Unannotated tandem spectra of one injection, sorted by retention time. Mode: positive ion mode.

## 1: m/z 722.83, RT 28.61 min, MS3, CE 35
647.954 38
655.577 100
662.619 47
669.223 19
704.548 74
705.231 77
710.516 7
711.204 46

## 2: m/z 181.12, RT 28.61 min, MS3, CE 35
137.954 100

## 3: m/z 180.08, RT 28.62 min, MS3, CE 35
134.963 24
137.114 100
177.076 38

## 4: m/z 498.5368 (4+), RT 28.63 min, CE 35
246.205 1
437.326 5
465.694 8
549.945 5
582.954 46
583.640 2
614.785 1
620.655 100
1879.228 3
1980.084 2
1983.182 4
1987.398 4
1993.721 3

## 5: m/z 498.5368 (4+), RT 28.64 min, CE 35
431.936 1
437.405 7
465.734 7
550.051 5
583.026 46
611.185 1
620.759 100
1928.998 3

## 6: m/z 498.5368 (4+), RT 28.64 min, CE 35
246.241 1
412.558 1
430.364 2
432.008 1
437.443 5
465.762 12
549.924 3
583.088 49
620.796 100
1950.248 1
1962.790 2
1979.087 5
1987.417 1

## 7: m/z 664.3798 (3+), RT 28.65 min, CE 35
583.083 30
614.753 4
615.371 6
620.713 100
625.953 3
647.224 18
648.022 3
649.449 4
653.273 21
729.428 3
760.382 3
824.252 6
873.851 28
874.610 9
930.407 19
931.385 4
1833.830 5
1950.027 3
1953.765 6
1968.701 14
1990.303 17
1992.230 8

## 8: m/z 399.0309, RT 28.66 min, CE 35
133.112 9
345.148 5
348.563 11
352.956 12
365.703 6
373.428 30
376.033 7
380.355 100
381.168 11

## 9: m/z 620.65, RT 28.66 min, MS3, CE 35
365.369 6
382.326 6
454.389 9
519.472 14
544.438 8
545.275 7
549.926 13
554.570 6
557.946 7
563.990 45
566.245 8
568.480 9
576.947 9
577.687 10
581.835 11
582.954 100
587.576 64
588.337 11
591.747 6
605.469 16
609.002 65
611.247 70

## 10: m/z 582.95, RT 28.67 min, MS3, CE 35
226.088 13
254.115 9
365.401 15
454.319 7
486.800 11
506.782 18
519.447 58
520.606 8
525.170 9
526.387 44
539.989 33
545.016 55
547.482 9
550.000 80
553.901 20
563.639 19
567.599 25
568.392 8
571.039 100
571.665 20
573.554 85
574.239 7

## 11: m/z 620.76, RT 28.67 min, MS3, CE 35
226.148 6
355.262 5
502.444 7
519.521 11
520.868 7
528.714 4
544.408 11
545.193 4
549.898 10
550.555 5
558.973 7
563.873 15
576.065 4
577.333 19
582.935 100
587.756 82
589.197 4
605.576 16
608.859 42
609.621 9
611.128 20
611.730 21

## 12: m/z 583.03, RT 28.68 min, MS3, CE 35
225.978 8
365.351 10
457.740 7
477.712 8
483.359 8
511.611 7
519.290 17
520.526 25
525.175 7
526.213 26
539.876 24
544.924 8
545.555 12
547.455 12
549.865 41
550.517 25
562.328 11
565.437 7
567.683 62
571.284 100
573.447 56
574.507 17

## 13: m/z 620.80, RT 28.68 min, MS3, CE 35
365.385 11
454.366 8
515.179 6
519.353 9
544.841 7
549.750 8
550.351 9
563.989 14
571.405 6
573.553 7
577.025 7
578.995 6
581.929 31
583.211 45
587.788 100
588.538 10
599.551 7
605.656 20
609.180 45
609.973 7
611.270 21
612.091 23

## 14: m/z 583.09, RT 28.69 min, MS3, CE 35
226.150 16
382.182 12
437.298 12
454.464 12
469.192 16
493.149 16
498.826 14
502.349 15
506.761 18
519.441 25
526.052 18
526.946 15
538.635 13
541.542 19
544.399 45
545.324 100
547.469 11
549.972 70
571.289 70
572.030 21
573.508 78
574.209 15

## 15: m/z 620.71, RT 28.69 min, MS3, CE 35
226.176 8
336.319 10
355.410 7
454.180 12
513.545 24
515.456 7
519.482 12
527.695 8
549.986 34
550.727 12
557.098 19
558.869 33
563.929 28
564.670 13
573.456 57
577.809 31
582.611 70
583.248 32
587.806 100
593.807 14
608.926 84
611.425 45

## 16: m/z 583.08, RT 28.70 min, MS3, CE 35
226.030 46
354.953 23
483.877 100
519.575 20
521.441 14
550.174 90
563.945 57
565.937 76
567.759 58
571.257 75

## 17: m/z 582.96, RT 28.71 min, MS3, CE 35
251.901 11
351.383 24
355.237 32
365.355 23
438.469 19
454.281 17
483.512 23
491.958 10
514.486 10
519.665 37
520.803 31
526.541 18
539.301 18
540.175 33
541.244 14
543.976 48
545.216 47
547.580 24
550.384 61
563.313 28
571.238 100
573.547 75

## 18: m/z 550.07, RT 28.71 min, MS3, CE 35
198.099 3
254.149 9
332.691 13
388.050 46
448.148 4
455.517 14
474.223 42
480.443 47
487.735 15
489.087 14
493.105 4
498.076 23
500.934 14
504.242 31
506.689 35
507.497 8
512.333 73
519.470 19
538.075 36
540.403 27
541.159 100
543.993 21

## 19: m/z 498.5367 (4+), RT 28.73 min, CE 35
246.117 1
430.657 1
437.566 6
465.705 10
550.122 7
583.052 47
584.142 1
614.943 1
620.747 100
1906.234 2
1918.392 2
1943.648 2
1969.218 1
1971.083 1
1973.895 1
1988.431 3
1993.152 2

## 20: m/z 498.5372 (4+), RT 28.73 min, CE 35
412.545 1
430.491 1
437.387 4
458.253 1
465.690 8
549.947 9
582.998 49
620.646 100
621.281 4
1850.963 3
1960.857 7
1961.957 18
1981.824 1
1993.732 2

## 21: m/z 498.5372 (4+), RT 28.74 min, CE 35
246.218 1
437.631 6
465.791 8
550.053 6
583.130 48
614.799 1
620.809 100
1911.271 2
1935.797 2
1982.393 1
1993.521 5

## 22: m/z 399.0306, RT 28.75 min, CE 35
132.996 8
229.125 5
344.986 5
348.428 8
369.378 4
372.683 9
373.400 26
376.417 5
380.480 100
382.007 8
388.553 7

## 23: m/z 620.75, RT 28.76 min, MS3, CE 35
355.280 6
365.443 7
454.278 8
497.016 5
519.520 18
520.469 6
550.086 12
554.623 11
562.007 6
563.944 18
571.898 5
577.402 6
578.111 19
581.876 17
583.122 76
587.724 100
603.221 6
605.729 20
608.751 30
609.405 28
611.292 60
612.096 11

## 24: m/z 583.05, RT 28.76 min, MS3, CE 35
355.086 10
454.315 8
483.462 22
492.473 11
501.814 12
507.011 15
519.439 34
526.360 11
534.131 8
540.020 28
544.420 22
545.157 22
545.977 8
549.940 37
553.183 15
557.436 11
562.430 12
563.258 9
567.754 44
571.422 93
573.677 100
576.847 15

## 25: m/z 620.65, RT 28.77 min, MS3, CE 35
355.335 14
365.433 12
454.257 12
519.479 27
544.075 17
544.808 12
549.788 20
561.906 11
563.848 34
573.704 17
576.903 17
577.796 11
582.155 34
583.043 59
587.603 81
591.063 10
600.241 14
603.762 9
605.421 39
606.118 14
608.960 100
611.408 92

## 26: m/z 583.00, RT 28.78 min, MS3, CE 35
365.822 6
431.751 7
445.376 6
494.876 6
507.161 20
519.345 27
520.472 8
523.993 9
526.254 18
533.355 9
539.707 14
544.953 45
545.605 7
549.995 71
557.539 11
562.365 11
565.577 15
567.682 22
571.164 94
571.942 8
573.600 100
575.301 6

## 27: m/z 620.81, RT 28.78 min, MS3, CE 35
488.960 13
501.988 30
507.791 14
519.353 35
544.499 34
545.304 12
558.923 13
563.796 31
564.549 21
573.511 14
577.503 28
582.721 96
583.373 85
587.603 91
588.337 57
594.703 14
598.057 22
605.438 43
608.913 56
609.703 22
611.370 100
612.527 12

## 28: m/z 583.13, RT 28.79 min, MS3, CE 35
236.192 21
355.287 21
356.159 17
365.390 13
371.394 19
382.258 15
409.897 33
436.119 15
454.330 16
519.234 17
520.550 17
530.850 39
534.550 12
538.883 34
544.506 16
549.794 41
563.874 34
568.150 37
568.844 83
570.942 50
571.663 64
573.838 100

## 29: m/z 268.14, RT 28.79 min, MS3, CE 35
184.133 1
212.149 100
252.146 4

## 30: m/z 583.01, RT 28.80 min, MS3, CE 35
183.163 8
226.101 8
365.436 4
382.370 6
388.338 2
454.497 6
455.342 3
463.988 8
486.905 12
491.355 3
502.867 11
506.784 8
519.561 10
526.489 24
539.277 12
544.544 5
549.218 5
550.153 35
550.878 4
571.240 63
571.893 9
573.645 100

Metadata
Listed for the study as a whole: food metagenome, blank sample
Instrument: LTQ-FT (Thermo Fisher Scientific)
Run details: organism: food metagenome; food: Bread
Project: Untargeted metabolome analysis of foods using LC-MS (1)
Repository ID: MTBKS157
